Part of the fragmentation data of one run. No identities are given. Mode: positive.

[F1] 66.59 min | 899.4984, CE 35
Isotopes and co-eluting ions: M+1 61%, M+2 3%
443.0969 (111), 857.8412 (681), 867.1270 (133), 880.8107 (999), 881.4420 (70)

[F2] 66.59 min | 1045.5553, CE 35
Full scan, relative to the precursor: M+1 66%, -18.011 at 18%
297.3231 (302), 474.1911 (155), 623.7052 (111), 685.1241 (205), 836.4066 (131), 884.6836 (226), 981.4539 (131), 982.5352 (999), 1009.1600 (558), 1028.2219 (298)

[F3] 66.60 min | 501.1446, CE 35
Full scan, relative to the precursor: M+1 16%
162.8490 (299), 285.0291 (70), 303.0455 (164), 320.8206 (772), 324.7867 (255), 338.8700 (523), 451.4496 (68), 466.1182 (74), 481.7494 (78), 482.9618 (999)

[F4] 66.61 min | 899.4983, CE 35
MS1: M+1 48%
369.2300 (70), 412.1643 (166), 633.0892 (184), 740.2454 (43), 759.3190 (43), 832.9846 (81), 855.1448 (62), 876.0549 (999)

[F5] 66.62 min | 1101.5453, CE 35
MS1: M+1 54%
646.3647 (523), 982.1094 (291), 995.7688 (999)

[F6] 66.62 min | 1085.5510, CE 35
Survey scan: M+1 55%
676.0889 (380), 827.3473 (159), 841.4044 (113), 891.9381 (999), 1048.9795 (621)

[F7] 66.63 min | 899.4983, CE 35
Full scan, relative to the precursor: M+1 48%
264.0921 (822), 384.0893 (470), 574.5772 (750), 753.7581 (604), 878.0683 (999), 882.4231 (315)

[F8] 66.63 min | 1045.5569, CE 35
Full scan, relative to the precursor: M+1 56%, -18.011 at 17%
527.2758 (999), 604.9294 (154), 815.1683 (188), 1000.8311 (149)

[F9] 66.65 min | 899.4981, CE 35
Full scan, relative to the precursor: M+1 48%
343.2091 (414), 441.0732 (108), 589.6974 (181), 693.8802 (251), 707.5991 (582), 768.4923 (134), 813.0388 (229), 857.9443 (474), 881.6010 (999)

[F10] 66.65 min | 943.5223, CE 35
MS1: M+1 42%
439.3168 (778), 600.3121 (484), 615.2824 (305), 619.2862 (334), 620.9139 (370), 674.6385 (610), 679.2159 (999), 827.1888 (396), 862.9535 (423), 927.5826 (314)

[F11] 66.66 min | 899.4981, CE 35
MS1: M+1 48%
236.7751 (298), 605.4570 (446), 717.9883 (949), 769.3506 (999), 841.4594 (298)

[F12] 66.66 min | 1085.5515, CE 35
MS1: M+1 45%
822.9595 (230), 948.5371 (314), 973.1610 (432), 988.9949 (999), 1002.1343 (427), 1020.3801 (468), 1039.3252 (629), 1067.8855 (638)

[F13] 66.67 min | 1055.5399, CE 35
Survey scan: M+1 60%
479.2811 (882), 501.5526 (232), 511.2735 (326), 813.2834 (310), 831.9052 (452), 865.0758 (455), 995.6110 (999), 1037.3145 (914)

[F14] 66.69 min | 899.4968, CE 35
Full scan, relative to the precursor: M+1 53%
605.1862 (163), 623.9435 (176), 703.6724 (525), 828.9222 (441), 846.3871 (123), 873.6904 (95), 881.3920 (164), 882.6609 (999)

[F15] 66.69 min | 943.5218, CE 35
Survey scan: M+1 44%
442.5368 (276), 470.6863 (411), 569.0635 (649), 793.7100 (981), 826.3400 (351), 900.2564 (999)

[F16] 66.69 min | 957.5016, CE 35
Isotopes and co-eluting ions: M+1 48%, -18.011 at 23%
366.2089 (539), 370.2287 (980), 425.4877 (999)

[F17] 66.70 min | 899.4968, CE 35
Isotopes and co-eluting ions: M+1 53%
485.0619 (398), 754.0353 (836), 805.4250 (999)

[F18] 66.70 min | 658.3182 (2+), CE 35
373.1201 (618), 407.2397 (999), 446.4896 (468), 567.4066 (549), 585.5051 (605), 627.8936 (435), 639.2888 (472), 640.0736 (886), 752.6697 (511), 892.0208 (340)

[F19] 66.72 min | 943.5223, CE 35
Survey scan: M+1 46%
442.0304 (226), 457.3746 (479), 615.7660 (135), 618.8840 (999), 661.1487 (408), 697.3983 (896), 707.3705 (142), 783.1063 (649), 905.4014 (651)

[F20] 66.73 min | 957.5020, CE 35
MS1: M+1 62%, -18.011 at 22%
365.0684 (999), 419.9537 (712)

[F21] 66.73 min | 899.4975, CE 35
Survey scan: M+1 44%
418.0897 (131), 577.4938 (465), 623.1371 (630), 671.9744 (410), 738.6580 (136), 769.4340 (400), 864.6270 (575), 865.3745 (999), 867.0548 (118), 883.2566 (649)

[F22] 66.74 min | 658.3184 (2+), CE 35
407.0497 (482), 478.0333 (422), 549.3758 (586), 584.7895 (575), 585.4831 (641), 626.4418 (999), 640.4792 (762), 643.2081 (364), 813.2678 (853), 831.3036 (806)

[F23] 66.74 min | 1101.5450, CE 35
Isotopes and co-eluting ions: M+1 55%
338.2651 (143), 996.4628 (999)

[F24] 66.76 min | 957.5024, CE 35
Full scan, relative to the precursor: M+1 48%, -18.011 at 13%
439.1223 (959), 552.8282 (95), 581.3787 (156), 596.7490 (318), 597.3986 (999), 615.0855 (138), 776.1738 (229), 794.7901 (76), 795.4542 (243), 927.5198 (246)

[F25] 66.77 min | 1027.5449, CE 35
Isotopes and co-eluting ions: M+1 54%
480.9417 (284), 965.5504 (714), 983.0427 (875), 1008.8922 (999)

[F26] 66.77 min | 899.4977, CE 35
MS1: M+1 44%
510.5995 (863), 579.2696 (999), 653.2662 (173), 783.8456 (416)

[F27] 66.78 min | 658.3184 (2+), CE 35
418.4505 (344), 453.0080 (445), 455.9876 (482), 584.9196 (637), 612.0259 (323), 626.4710 (340), 640.1776 (306), 937.4993 (413), 1007.3307 (999), 1069.5253 (324)

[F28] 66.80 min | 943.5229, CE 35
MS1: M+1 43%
338.7751 (183), 423.4865 (161), 441.4622 (702), 581.5032 (205), 599.2047 (171), 605.2054 (263), 615.3126 (98), 617.0937 (136), 797.3323 (999), 907.2847 (151)

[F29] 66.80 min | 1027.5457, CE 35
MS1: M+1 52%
656.4731 (616), 937.6520 (999), 990.8611 (925)

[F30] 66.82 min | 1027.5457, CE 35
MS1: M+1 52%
806.1289 (439), 914.8301 (999), 1010.5098 (951)

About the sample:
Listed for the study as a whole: food metagenome, blank sample
MS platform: LTQ-FT (Thermo Fisher Scientific)
This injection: organism: food metagenome; food: Tofu
Dataset: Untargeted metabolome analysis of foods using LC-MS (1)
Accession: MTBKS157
